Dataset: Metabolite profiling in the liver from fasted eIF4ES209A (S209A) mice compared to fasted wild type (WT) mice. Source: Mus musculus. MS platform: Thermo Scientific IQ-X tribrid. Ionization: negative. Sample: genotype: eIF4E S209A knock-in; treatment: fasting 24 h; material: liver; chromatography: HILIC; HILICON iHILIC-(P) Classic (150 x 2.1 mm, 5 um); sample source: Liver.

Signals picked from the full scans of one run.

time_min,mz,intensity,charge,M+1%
9.25,114.936,2.2e4,-,-
9.25,453.021,2.1e4,-,-
9.25,141.265,2.1e4,-,-
9.25,214.833,1.4e4,-,-
9.28,213.008,3.8e4,-,-
9.28,205.035,3.3e4,-,-
9.28,591.045,1.9e4,-,-
9.28,254.991,1.8e4,-,-
9.28,564.980,1.7e4,-,-
9.28,483.076,1.4e4,-,-
9.28,216.981,1.4e4,-,-
9.30,725.618,1.8e4,-,-
9.30,685.006,1.6e4,-,-
9.33,113.024,1.7e5,-,-
9.33,289.115,9.5e4,1,12
9.33,364.082,1.7e4,-,-
9.35,269.091,5.0e4,-,-
9.35,928.106,4.1e4,-,-
9.35,465.150,3.3e4,-,-
9.35,132.030,2.0e4,-,-
9.35,175.036,1.4e4,-,-
9.35,517.141,1.4e4,-,-
9.35,772.219,1.4e4,-,-
9.38,362.072,1.4e4,-,-
9.41,725.109,2.3e5,1,26
9.41,103.004,1.0e5,-,-
9.41,460.028,6.3e4,1,12
9.41,384.033,4.7e4,1,11
9.41,607.106,3.5e4,1,21
9.41,307.151,2.7e4,-,-
9.41,282.084,2.4e4,-,-
9.41,90.512,1.9e4,-,-
9.41,406.093,1.6e4,-,-
9.41,150.042,1.5e4,-,-
9.41,669.135,1.4e4,-,-
9.41,90.514,1.4e4,-,-
9.43,350.092,1.6e5,1,13
9.43,501.131,1.4e5,1,18
9.43,149.009,8.7e4,-,-
9.43,250.062,5.0e4,2,18
